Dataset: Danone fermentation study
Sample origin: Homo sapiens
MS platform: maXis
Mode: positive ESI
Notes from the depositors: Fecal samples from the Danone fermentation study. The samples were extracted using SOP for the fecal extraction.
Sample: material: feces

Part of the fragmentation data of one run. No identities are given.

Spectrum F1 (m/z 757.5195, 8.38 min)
- 99.0801=1
- 115.0732=1
- 117.0911=2
- 175.1338=3
- 186.1222=2
- 215.1432=2
- 233.1737=2
- 244.1677=1
- 273.1882=3
- 302.2055=2
- 331.2269=2
- 389.2531=2
- 429.2788=1
- 447.2895=4
- 505.3283=2
- 563.3770=2
- 621.4188=3
- 622.4189=1
- 679.4619=2
- 737.5016=2
- 746.5244=2
- 746.5814=2
- 747.0366=1
- 747.5251=1
- 754.5032=1
- 755.0434=11
- 755.5475=12
- 757.5200=100

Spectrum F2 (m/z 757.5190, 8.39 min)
- 81.0300=1
- 99.0803=2
- 117.0905=3
- 175.1319=4
- 186.1194=1
- 215.1450=2
- 233.1759=2
- 244.1629=2
- 255.1593=2
- 273.1862=3
- 302.2077=1
- 302.7058=2
- 331.2235=2
- 365.1340=2
- 389.2511=2
- 445.2336=2
- 447.2943=4
- 448.2982=1
- 505.3389=4
- 506.3367=1
- 563.3765=3
- 679.4536=3
- 737.4984=2
- 746.5314=2
- 754.5052=1
- 755.0425=13
- 755.5457=10
- 757.5192=100

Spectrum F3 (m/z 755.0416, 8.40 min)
- 99.0788=15
- 117.0895=37
- 157.1011=10
- 157.1219=13
- 175.1363=28
- 186.1253=17
- 215.1441=14
- 233.1766=20
- 273.1893=13
- 291.2231=14
- 302.2130=14
- 302.7138=10
- 331.2118=13
- 389.2518=20
- 447.2984=27
- 505.3318=24
- 506.3332=10
- 563.3752=31
- 621.4182=28
- 679.4632=19
- 737.5024=17
- 746.5256=17
- 747.0300=17
- 747.5352=11
- 751.4324=10
- 751.5002=11
- 752.5565=11
- 755.0441=100

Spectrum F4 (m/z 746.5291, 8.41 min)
- 87.0408=9
- 99.0810=11
- 101.0948=11
- 115.0745=13
- 117.0899=100
- 157.1035=20
- 175.1327=56
- 186.1232=45
- 215.1448=53
- 233.1778=37
- 244.1643=34
- 273.1852=46
- 291.2163=16
- 302.2072=14
- 302.7111=12
- 313.1996=12
- 331.2128=13
- 389.2550=23
- 447.2898=31
- 505.3345=26
- 506.3343=9
- 563.3806=19
- 621.4207=19
- 622.4194=11
- 679.4536=17
- 737.5047=16
- 738.4939=8
- 744.8459=18

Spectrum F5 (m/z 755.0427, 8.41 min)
- 101.0955=20
- 117.0899=48
- 157.1211=19
- 175.1322=28
- 186.1251=26
- 215.1434=15
- 244.1638=31
- 273.1893=50
- 302.2081=26
- 313.1991=18
- 331.2216=21
- 389.2560=16
- 418.2940=21
- 447.2851=37
- 503.3167=15
- 505.3276=34
- 563.3726=52
- 621.4188=30
- 622.4167=19
- 679.4598=37
- 737.4931=16
- 746.5282=23
- 747.0232=18
- 752.5637=26
- 753.0709=18
- 753.4990=18
- 753.5370=20
- 755.0405=100

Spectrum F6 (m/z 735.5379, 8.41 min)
- 81.0316=10
- 87.0433=31
- 97.0623=10
- 99.0797=33
- 101.0960=26
- 108.0828=45
- 115.0743=47
- 117.0901=74
- 118.0962=12
- 137.1052=24
- 157.1209=25
- 158.0782=11
- 160.1423=11
- 166.1259=20
- 175.1316=100
- 176.1390=12
- 204.1533=31
- 233.1750=100
- 262.1945=16
- 291.2170=30
- 306.2802=10
- 320.2343=14
- 483.3538=14
- 570.4736=59
- 571.4750=18
- 599.4338=11
- 733.4728=12
- 733.5374=48

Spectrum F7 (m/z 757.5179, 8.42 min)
- 81.0311=1
- 115.0728=1
- 117.0896=3
- 157.1021=1
- 175.1320=3
- 186.1234=3
- 215.1465=1
- 233.1742=1
- 244.1647=4
- 273.1886=2
- 302.2120=2
- 313.2010=2
- 331.2304=1
- 331.7293=1
- 389.2489=2
- 447.2906=2
- 448.3056=1
- 505.3378=3
- 563.3782=3
- 621.4190=2
- 679.4628=2
- 737.5005=1
- 746.5266=3
- 747.0268=2
- 754.5302=2
- 755.0412=17
- 755.5471=16
- 757.5204=100

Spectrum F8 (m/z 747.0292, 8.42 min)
- 81.0288=22
- 87.0429=18
- 99.0804=25
- 101.0958=33
- 115.0756=30
- 117.0897=100
- 157.1145=21
- 175.1320=81
- 186.1232=87
- 215.1446=88
- 233.1734=52
- 244.1664=60
- 273.1862=58
- 291.2142=18
- 302.2097=45
- 331.2272=41
- 389.2545=47
- 447.2941=63
- 505.3331=47
- 506.3447=18
- 563.3811=52
- 621.4241=44
- 679.4606=34
- 737.5014=28
- 744.8484=29
- 745.1763=48
- 745.4688=21
- 745.5220=42

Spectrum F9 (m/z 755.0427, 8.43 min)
- 81.0284=15
- 99.0773=10
- 101.0950=12
- 115.0743=16
- 117.0896=36
- 175.1317=22
- 186.1236=11
- 215.1442=17
- 244.1661=27
- 273.1867=24
- 302.2068=11
- 302.7114=16
- 313.1967=12
- 371.2368=15
- 389.2484=24
- 418.2937=12
- 447.2917=28
- 505.3340=29
- 563.3797=24
- 621.4166=35
- 679.4645=14
- 737.4922=12
- 746.5222=20
- 747.0289=12
- 752.5236=15
- 753.0654=18
- 753.5080=15
- 755.0416=100

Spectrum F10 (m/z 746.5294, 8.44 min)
- 81.0299=27
- 87.0435=16
- 99.0793=47
- 101.0949=31
- 115.0740=46
- 117.0905=100
- 157.1207=23
- 175.1311=59
- 186.1245=53
- 206.1417=15
- 215.1461=49
- 233.1761=36
- 235.1586=15
- 244.1667=47
- 273.1867=88
- 302.2076=48
- 331.2218=25
- 389.2532=40
- 447.2936=37
- 505.3358=48
- 563.3770=38
- 564.3787=16
- 621.4150=20
- 677.4438=22
- 679.4588=36
- 680.4579=16
- 737.4960=31
- 744.8492=32

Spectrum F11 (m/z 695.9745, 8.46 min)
- 81.0291=21
- 87.0428=100
- 88.0460=11
- 115.0750=10
- 132.1011=10
- 171.1429=8
- 201.0084=8
- 203.1278=20
- 215.1432=9
- 233.1559=8
- 258.1654=11
- 261.1089=8
- 269.1290=11
- 325.2073=15
- 331.1967=7
- 337.1061=9
- 345.2296=8
- 356.2855=8
- 385.3358=8
- 632.5440=9
- 675.4505=12
- 692.3617=7
- 692.4849=20
- 693.3924=8
- 693.4526=17
- 693.5023=24
- 693.9869=15
- 695.9806=89

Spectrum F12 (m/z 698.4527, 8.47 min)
- 87.0416=23
- 89.0496=3
- 99.0836=3
- 117.0876=4
- 125.1065=3
- 200.1227=7
- 203.1282=9
- 213.1688=4
- 221.1438=3
- 229.1361=4
- 232.1167=3
- 233.1709=4
- 258.1656=5
- 287.1887=7
- 313.0164=3
- 337.0971=4
- 374.2710=3
- 384.3351=4
- 417.2430=4
- 422.9430=5
- 457.2810=3
- 476.2906=3
- 647.3994=5
- 695.5405=12
- 695.9743=32
- 696.4764=20
- 696.5497=5
- 698.4503=100

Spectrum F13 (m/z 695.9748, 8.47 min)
- 81.0310=9
- 87.0433=65
- 107.0884=9
- 115.0740=9
- 117.0873=18
- 175.1322=12
- 181.1186=10
- 198.1216=10
- 200.1266=12
- 203.1253=18
- 204.1348=12
- 215.1655=10
- 229.1421=26
- 255.2047=9
- 258.1424=13
- 284.7081=14
- 298.7854=8
- 377.2302=9
- 676.4528=10
- 692.4429=8
- 692.4796=20
- 692.7355=8
- 693.3625=8
- 693.4837=35
- 693.5391=29
- 694.0022=17
- 694.4207=9
- 695.9700=100

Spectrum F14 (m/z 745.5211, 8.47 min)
- 81.0301=25
- 99.0788=20
- 101.0933=22
- 115.0729=52
- 117.0906=100
- 157.1191=28
- 175.1327=51
- 185.1163=19
- 186.1236=39
- 215.1450=57
- 233.1788=36
- 244.1627=37
- 272.1796=21
- 273.1877=33
- 291.2160=18
- 302.2117=41
- 331.2279=29
- 360.2513=20
- 389.2540=30
- 447.2937=27
- 505.3338=41
- 563.3779=17
- 621.4176=26
- 679.4551=23
- 742.4952=40
- 742.9944=29
- 743.5320=47
- 745.5178=53

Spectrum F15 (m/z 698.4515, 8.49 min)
- 87.0436=20
- 117.0900=3
- 123.1179=3
- 175.1351=3
- 200.1239=4
- 219.2067=3
- 229.1472=4
- 233.1716=3
- 258.1661=3
- 287.1862=4
- 298.1610=3
- 312.3004=2
- 323.7299=3
- 355.2802=3
- 473.2964=3
- 540.4694=3
- 580.4279=3
- 603.4747=3
- 681.5952=3
- 695.3973=4
- 695.4885=5
- 695.5447=7
- 695.9700=30
- 696.3629=3
- 696.4241=4
- 696.4754=20
- 696.5526=8
- 698.4526=100

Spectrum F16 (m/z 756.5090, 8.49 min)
- 81.0293=7
- 81.0675=5
- 115.0714=7
- 117.0865=4
- 175.1291=6
- 233.1724=8
- 273.1846=6
- 302.2079=7
- 311.7185=4
- 313.1981=7
- 331.2260=10
- 331.7320=9
- 365.1373=5
- 389.2370=4
- 447.3005=5
- 471.2592=4
- 505.3510=5
- 563.3743=11
- 621.4139=4
- 622.4160=4
- 681.4694=4
- 737.5065=6
- 747.0179=4
- 753.4877=12
- 753.5488=7
- 754.0284=23
- 754.5320=18
- 756.5101=100

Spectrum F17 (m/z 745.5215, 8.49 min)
- 81.0300=29
- 87.0423=29
- 99.0774=18
- 115.0751=46
- 117.0897=83
- 157.1041=23
- 175.1327=43
- 186.1226=45
- 233.1732=28
- 243.1544=23
- 244.1672=31
- 272.1826=19
- 273.1912=22
- 273.6971=18
- 291.2191=18
- 302.2070=40
- 389.2497=37
- 447.2939=28
- 505.3457=23
- 563.3806=32
- 621.4202=23
- 679.4645=19
- 737.5098=19
- 742.4987=100
- 742.9946=47
- 743.5051=48
- 744.0163=29
- 745.5122=81

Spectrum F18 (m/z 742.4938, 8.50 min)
- 87.0457=13
- 99.0794=34
- 115.0737=32
- 117.0897=48
- 157.1182=15
- 175.1312=37
- 185.1147=27
- 203.1275=13
- 215.1472=10
- 233.1750=22
- 272.1743=16
- 273.1889=15
- 287.1830=12
- 301.2001=11
- 306.2722=11
- 325.2074=15
- 387.2363=19
- 389.2617=10
- 447.3012=14
- 563.3734=13
- 679.4580=16
- 719.9970=12
- 737.5015=12
- 739.4975=19
- 739.5591=26
- 740.0193=26
- 740.5696=19
- 742.4937=100

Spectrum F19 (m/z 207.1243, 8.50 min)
- 80.9475=5
- 83.0594=17
- 84.0426=7
- 124.0875=29
- 125.0705=4
- 148.0877=44
- 165.1127=83
- 166.0968=17
- 167.0965=5
- 207.1219=100

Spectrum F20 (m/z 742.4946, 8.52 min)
- 87.0422=24
- 99.0788=14
- 117.0895=12
- 175.1302=12
- 215.1465=6
- 244.1667=13
- 293.1990=6
- 306.2815=10
- 331.2050=6
- 344.9051=7
- 389.2537=7
- 409.7688=6
- 429.3686=7
- 445.2800=8
- 505.3221=8
- 506.3382=6
- 554.3734=6
- 679.4661=7
- 680.4504=6
- 719.4998=9
- 737.5051=14
- 738.5150=7
- 738.5511=7
- 739.4768=14
- 739.5746=12
- 740.0111=18
- 740.5128=24
- 742.4977=100

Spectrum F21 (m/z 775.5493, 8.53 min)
- 81.0292=19
- 99.0786=14
- 117.0911=100
- 157.1180=10
- 175.1331=28
- 184.0724=42
- 185.0779=8
- 186.1240=20
- 215.1462=31
- 233.1747=20
- 244.1651=29
- 270.7099=9
- 273.1883=16
- 291.2115=12
- 302.2095=14
- 331.2205=10
- 337.0994=13
- 389.2530=17
- 430.3709=11
- 447.2950=13
- 505.3357=19
- 563.3842=10
- 621.4324=9
- 756.5838=9
- 772.6158=12
- 773.5620=20
- 773.6064=9
- 775.5392=21

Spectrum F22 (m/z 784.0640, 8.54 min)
- 81.0309=9
- 117.0900=39
- 175.1335=32
- 186.1239=9
- 231.2101=11
- 233.1797=16
- 260.2418=58
- 291.2205=13
- 331.2120=11
- 389.2712=11
- 447.2917=12
- 505.3341=11
- 563.3899=11
- 570.5257=15
- 588.5369=38
- 589.5411=20
- 606.5479=19
- 621.4148=11
- 737.4986=10
- 750.5322=11
- 750.5895=47
- 751.5931=19
- 780.4663=14
- 780.5276=12
- 781.4620=14
- 781.5767=49
- 782.0874=15
- 784.0637=100

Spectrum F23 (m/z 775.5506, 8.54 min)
- 81.0299=20
- 101.0955=13
- 115.0752=9
- 117.0898=100
- 157.1195=23
- 166.1288=11
- 175.1314=50
- 184.0753=34
- 186.1214=27
- 215.1432=37
- 233.1727=28
- 244.1647=27
- 270.7068=19
- 273.1866=41
- 302.2087=21
- 331.2225=16
- 360.2524=9
- 389.2480=18
- 447.2930=30
- 448.2954=15
- 505.3381=19
- 563.3760=11
- 621.4220=11
- 679.4600=13
- 680.4678=10
- 737.5046=12
- 756.5626=12
- 773.5366=20

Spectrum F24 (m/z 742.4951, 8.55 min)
- 87.0415=10
- 115.0717=10
- 117.0900=13
- 175.1352=10
- 244.1658=13
- 258.1655=12
- 273.1917=7
- 306.2817=18
- 351.0724=6
- 409.2675=12
- 429.3743=6
- 445.2843=7
- 447.3021=13
- 467.3158=9
- 563.3796=9
- 621.4268=7
- 679.4407=7
- 690.9745=10
- 719.4944=14
- 719.9980=7
- 737.4992=10
- 738.5114=11
- 739.4632=8
- 739.5202=10
- 739.5640=23
- 740.0136=26
- 740.5379=17
- 742.4918=100

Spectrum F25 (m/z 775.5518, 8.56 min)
- 87.0443=19
- 99.0794=20
- 101.0943=28
- 117.0899=87
- 157.1218=18
- 175.1329=100
- 184.0729=50
- 186.1239=61
- 215.1448=63
- 233.1764=33
- 244.1638=42
- 273.1844=33
- 302.2068=20
- 302.7055=25
- 313.1960=17
- 331.2152=14
- 360.2501=18
- 389.2553=34
- 390.2511=15
- 418.2893=14
- 447.2881=32
- 505.3380=21
- 506.3358=19
- 563.3718=21
- 621.4166=21
- 679.4649=27
- 737.4921=15
- 773.5394=18

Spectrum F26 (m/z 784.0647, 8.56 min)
- 99.0792=15
- 115.0768=9
- 117.0879=29
- 175.1331=16
- 186.1238=14
- 215.1481=14
- 233.1750=14
- 243.2103=10
- 260.2355=22
- 273.1905=14
- 278.2424=9
- 331.2265=12
- 389.2491=10
- 447.2954=24
- 505.3365=30
- 563.3767=16
- 588.5362=21
- 589.5372=12
- 621.4233=23
- 679.4582=10
- 737.4973=15
- 750.5901=20
- 751.5859=12
- 775.5540=10
- 780.4685=11
- 781.5828=38
- 782.0985=12
- 784.0616=100

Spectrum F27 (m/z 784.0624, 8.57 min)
- 81.0300=9
- 87.0415=10
- 99.0826=9
- 101.0953=9
- 117.0899=29
- 175.1331=19
- 215.1439=10
- 233.1738=14
- 244.1649=10
- 260.2349=11
- 273.1839=10
- 331.2278=7
- 389.2518=18
- 447.2925=17
- 505.3357=23
- 563.3717=22
- 564.3811=9
- 588.5341=11
- 621.4193=27
- 679.4656=19
- 737.5009=10
- 750.5922=14
- 775.5607=20
- 776.0605=9
- 780.4559=11
- 781.5795=33
- 782.0790=15
- 784.0619=100

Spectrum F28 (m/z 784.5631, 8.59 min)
- 99.0791=9
- 101.0949=8
- 117.0893=31
- 175.1311=10
- 186.1226=14
- 215.1457=14
- 233.1730=16
- 244.1678=19
- 260.2347=8
- 273.1875=19
- 302.2078=15
- 331.2296=13
- 389.2524=12
- 447.2908=16
- 505.3367=20
- 563.3732=14
- 588.5325=10
- 621.4222=14
- 679.4604=15
- 750.5848=13
- 775.5496=11
- 776.0554=16
- 781.4520=8
- 781.5817=22
- 782.0881=8
- 782.5933=9
- 783.0551=14
- 784.5678=100

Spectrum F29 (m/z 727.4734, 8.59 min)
- 81.0306=7
- 87.0424=18
- 101.0960=3
- 108.0836=6
- 115.0728=4
- 117.0897=10
- 166.1287=2
- 175.1321=7
- 200.1225=7
- 204.1564=3
- 206.1396=2
- 215.1462=3
- 229.1398=5
- 233.1707=4
- 261.1716=2
- 287.1903=3
- 341.2014=3
- 359.2065=2
- 447.2906=3
- 563.3717=3
- 568.4954=3
- 686.4333=2
- 704.4611=2
- 704.9728=4
- 725.0002=25
- 725.4968=19
- 725.9322=3
- 727.4714=100

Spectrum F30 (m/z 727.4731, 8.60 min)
- 81.0304=9
- 87.0433=29
- 88.0466=2
- 99.0790=7
- 108.0834=3
- 115.0752=4
- 117.0903=15
- 145.0849=3
- 157.1162=3
- 166.1254=5
- 175.1314=12
- 200.1244=8
- 203.1280=6
- 215.1514=3
- 233.1816=10
- 244.1640=3
- 253.8406=4
- 337.1055=3
- 389.2443=3
- 418.2486=3
- 621.4200=3
- 704.4646=5
- 705.4628=5
- 724.9921=50
- 725.4996=32
- 725.5765=3
- 725.8376=3
- 727.4706=100
